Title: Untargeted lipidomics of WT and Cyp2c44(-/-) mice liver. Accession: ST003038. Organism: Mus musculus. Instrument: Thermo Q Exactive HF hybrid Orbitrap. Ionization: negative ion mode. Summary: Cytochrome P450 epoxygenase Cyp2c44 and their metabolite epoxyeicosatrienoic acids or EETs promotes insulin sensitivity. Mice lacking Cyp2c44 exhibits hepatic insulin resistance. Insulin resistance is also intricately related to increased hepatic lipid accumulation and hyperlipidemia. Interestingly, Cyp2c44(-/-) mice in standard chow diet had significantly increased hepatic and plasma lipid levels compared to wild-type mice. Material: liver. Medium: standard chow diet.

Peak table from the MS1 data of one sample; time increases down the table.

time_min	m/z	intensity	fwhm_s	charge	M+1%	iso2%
1.80	383.2086	5.2e5	22	-	-	-
1.80	473.2758	4.8e5	24	-	-	-
1.80	327.1823	4.0e5	23	-	-	-
1.80	255.1606	3.5e5	13	-	-	-
1.80	451.2124	2.3e5	15	-	-	-
1.80	231.9320	2.2e5	25	-	-	-
1.80	506.2251	1.6e5	14	-	-	-
1.80	576.3087	1.5e5	18	-	-	-
1.80	576.2704	1.4e5	18	-	-	-
1.81	327.2187	1.2e6	7	1	17	-
1.81	257.1399	9.6e5	7	-	-	-
1.81	335.1275	5.5e5	6	-	-	-
1.81	341.1978	5.0e5	29	-	-	-
1.81	465.1909	3.0e5	10	-	-	-
1.81	531.3177	2.7e5	25	-	-	-
1.81	550.2548	2.4e5	20	-	-	-
1.81	483.2598	2.4e5	21	-	-	-
1.81	538.2540	2.1e5	21	-	-	-
1.81	450.1988	2.0e5	11	-	-	-
1.81	478.2310	1.9e5	12	-	-	-
1.81	343.1022	1.9e5	5	-	-	-
1.81	525.2331	1.8e5	12	-	-	-
1.81	498.2212	1.7e5	7	-	-	-
1.81	522.2208	1.7e5	12	-	-	-
1.81	420.1874	1.6e5	7	-	-	-
1.83	299.1873	1.3e6	6	-	-	-
1.83	325.2031	6.8e5	20	1	21	-
1.83	337.1670	6.4e5	6	-	-	-
1.83	455.2074	2.9e5	10	-	-	-
1.83	482.2253	2.2e5	12	-	-	-
1.83	524.2363	1.8e5	8	-	-	-
1.83	578.2867	1.7e5	25	-	-	-
1.85	446.2054	1.6e5	6	-	-	-
1.85	596.2951	1.4e5	19	-	-	-
1.88	415.2158	3.8e5	5	-	-	-
1.88	295.1199	2.3e5	5	-	-	-
1.88	472.2630	1.4e5	7	-	-	-
1.88	581.2786	1.3e5	6	-	-	-
1.88	580.2628	1.2e5	8	-	-	-
1.88	560.2783	1.1e5	8	-	-	-
1.89	311.1875	3.3e5	7	-	-	-
1.89	513.2486	1.8e5	5	-	-	-
1.89	214.9695	1.5e5	22	-	-	-
1.89	389.2557	1.1e5	5	-	-	-
1.91	439.2346	1.4e6	5	1	27	-
1.91	497.2925	9.9e5	5	-	-	-
1.91	213.1501	3.9e5	8	-	-	-
1.91	531.2984	2.9e5	10	-	-	-
1.91	533.2964	2.7e5	13	-	-	-
1.93	271.1920	5.7e5	11	-	-	-
1.93	269.1763	5.3e5	14	-	-	-
1.93	313.2032	4.3e5	10	-	-	-
1.93	275.1506	1.8e5	10	-	-	-
1.93	546.2977	1.1e5	10	-	-	-
1.95	369.1565	1.3e6	6	-	-	-
1.95	272.9595	9.3e5	26	1	28	27
1.95	547.3311	4.8e5	5	-	-	-
1.95	226.9666	2.7e5	51	-	-	-
1.95	209.1187	2.5e5	7	-	-	-
1.95	263.1292	2.3e5	6	-	-	-
1.95	453.1743	2.1e5	8	-	-	-
1.95	449.1957	1.6e5	8	-	-	-
1.95	309.1357	1.0e5	7	-	-	-
1.97	373.2240	5.5e5	10	-	-	-
1.97	363.1950	2.5e5	6	-	-	-
1.97	451.1757	2.1e5	19	-	-	-
1.97	476.2490	1.6e5	7	-	-	-
1.99	253.1450	1.3e6	6	-	-	-
1.99	447.1890	4.1e5	5	-	-	-
1.99	351.1827	2.5e5	7	-	-	-
1.99	647.3651	1.3e5	12	-	-	-
1.99	386.9405	1.2e5	23	-	-	-
2.01	327.2188	1.4e6	6	1	20	-
2.01	375.2186	1.2e6	8	1	25	-
2.01	351.2188	8.2e5	6	-	-	-
2.01	391.2136	7.3e5	5	-	-	-
2.01	285.2079	7.2e5	6	-	-	-
2.01	281.1765	7.1e5	5	-	-	-
2.01	399.2398	6.1e5	24	-	-	-
2.01	580.3262	5.5e5	5	-	-	-
2.01	325.1666	4.9e5	37	-	-	-
2.01	397.2604	4.8e5	6	-	-	-
2.01	383.2451	4.7e5	12	-	-	-
2.01	319.1924	4.5e5	6	-	-	-
2.01	349.2032	4.4e5	13	-	-	-
2.01	457.2818	4.3e5	7	-	-	-
2.01	423.2034	4.2e5	6	-	-	-
2.01	381.2293	3.9e5	11	-	-	-
2.01	369.2291	3.8e5	26	-	-	-
2.01	485.2755	3.8e5	25	-	-	-
2.01	537.2550	3.7e5	6	-	-	-
2.01	455.2656	3.7e5	21	-	-	-
2.01	355.2138	3.7e5	10	-	-	-
2.01	411.2398	3.6e5	6	-	-	-
2.01	469.2812	3.5e5	6	-	-	-
2.01	487.2918	3.4e5	11	-	-	-
2.01	415.2713	3.4e5	6	-	-	-
2.01	441.2508	3.4e5	8	-	-	-
2.01	339.2186	3.0e5	10	-	-	-
2.01	401.2555	3.0e5	23	-	-	-
2.01	529.3011	2.9e5	28	-	-	-
2.01	513.3065	2.9e5	6	-	-	-
2.01	425.2556	2.8e5	14	-	-	-
2.01	439.2707	2.7e5	6	-	-	-
2.01	527.2861	2.6e5	27	-	-	-
2.01	497.2754	2.6e5	6	-	-	-
2.01	527.3229	2.5e5	5	-	-	-
2.01	541.3027	2.5e5	8	-	-	-
2.01	555.3159	2.4e5	5	-	-	-
2.01	615.3384	2.4e5	11	-	-	-
2.01	301.2031	2.4e5	6	-	-	-
2.01	557.3330	2.4e5	7	-	-	-
2.01	585.3279	2.4e5	7	-	-	-
2.01	453.2497	2.3e5	20	-	-	-
2.01	511.2904	2.3e5	7	-	-	-
2.01	573.3277	2.3e5	18	-	-	-
2.01	247.1343	2.3e5	7	-	-	-
2.01	395.2448	2.3e5	10	-	-	-
2.01	587.3438	2.3e5	10	-	-	-
2.01	387.2401	2.0e5	24	-	-	-
2.01	483.2957	2.0e5	5	-	-	-
2.01	489.3074	1.9e5	7	-	-	-
2.01	497.3123	1.9e5	6	-	-	-
2.01	589.3600	1.9e5	13	-	-	-
2.01	575.3444	1.9e5	19	-	-	-
2.01	599.3437	1.9e5	5	-	-	-
2.01	445.2820	1.9e5	8	-	-	-
2.01	511.2539	1.9e5	20	-	-	-
2.01	613.3212	1.9e5	12	-	-	-
2.01	571.3490	1.8e5	6	-	-	-
2.01	287.2236	1.8e5	5	-	-	-
2.01	307.1926	1.8e5	5	-	-	-
2.01	467.2651	1.8e5	10	-	-	-
2.01	597.3276	1.7e5	5	-	-	-
2.01	267.1606	1.7e5	14	-	-	-
2.01	659.3647	1.7e5	10	-	-	-
2.01	525.2705	1.6e5	14	-	-	-
2.01	423.2397	1.4e5	11	-	-	-
2.01	287.1871	1.4e5	12	-	-	-
2.01	307.1564	1.4e5	11	-	-	-
2.01	643.3336	1.4e5	6	-	-	-
2.01	558.3006	1.4e5	10	-	-	-
2.01	705.3701	1.3e5	12	-	-	-
2.01	689.3753	1.3e5	5	-	-	-
2.01	227.1658	1.3e5	5	-	-	-
2.01	657.3499	1.3e5	8	-	-	-
2.01	504.2841	1.1e5	13	-	-	-
2.01	481.2059	1.0e5	7	-	-	-
2.03	311.2240	1.3e6	5	1	21	-
2.03	283.1923	1.2e6	6	1	19	-
2.03	359.2239	9.9e5	5	-	-	-
2.03	309.1720	9.1e5	6	-	-	-
2.03	397.2241	8.9e5	6	1	23	-
2.03	341.2342	7.7e5	5	-	-	-
2.03	628.3258	7.5e5	6	-	-	-
2.03	367.2136	7.5e5	6	-	-	-
2.03	357.2293	6.9e5	6	-	-	-
2.03	297.2081	6.5e5	5	-	-	-
2.03	385.2607	6.5e5	5	-	-	-
2.03	309.2083	6.5e5	6	-	-	-
2.03	443.2660	6.3e5	6	-	-	-
2.03	413.2555	5.9e5	6	-	-	-
2.03	335.2240	5.9e5	4	-	-	-
2.03	453.2867	5.7e5	5	-	-	-
2.03	295.1561	5.5e5	5	-	-	-
2.03	485.3285	5.3e5	5	-	-	-
2.03	407.1699	4.8e5	5	-	-	-
2.03	323.1874	4.7e5	5	-	-	-
2.03	295.1923	4.6e5	6	-	-	-
2.03	373.2030	4.6e5	6	-	-	-
2.03	339.1823	4.5e5	6	-	-	-
2.03	355.2502	4.5e5	6	-	-	-
2.03	431.2662	4.4e5	6	-	-	-
2.03	399.2762	4.0e5	5	-	-	-
2.03	379.2504	3.9e5	6	-	-	-
2.03	441.2866	3.9e5	6	-	-	-
2.03	343.2500	3.9e5	6	-	-	-
2.03	427.2708	3.3e5	6	-	-	-
2.03	333.2084	3.2e5	4	-	-	-
2.03	471.2969	3.0e5	6	-	-	-
2.03	371.2449	2.7e5	17	-	-	-
2.03	543.3182	2.7e5	11	-	-	-
2.03	604.3277	2.6e5	5	-	-	-
2.03	459.2976	2.5e5	7	-	-	-
2.03	515.3226	2.5e5	5	-	-	-
2.03	409.1484	2.3e5	6	-	-	-
2.03	291.1609	2.2e5	6	-	-	-
2.03	571.3110	2.2e5	23	-	-	-
2.03	257.1762	2.1e5	6	-	-	-
2.03	425.1441	2.0e5	4	-	-	-
2.03	411.2760	1.9e5	4	-	-	-
2.03	369.2656	1.9e5	4	-	-	-
2.03	617.3536	1.8e5	15	-	-	-
2.03	342.1651	1.8e5	5	-	-	-
2.03	403.2711	1.8e5	5	-	-	-
2.03	299.2238	1.8e5	4	-	-	-
2.03	455.1548	1.7e5	14	-	-	-
2.03	525.3073	1.7e5	6	-	-	-
2.03	569.2954	1.6e5	6	-	-	-
2.03	583.3115	1.6e5	11	-	-	-
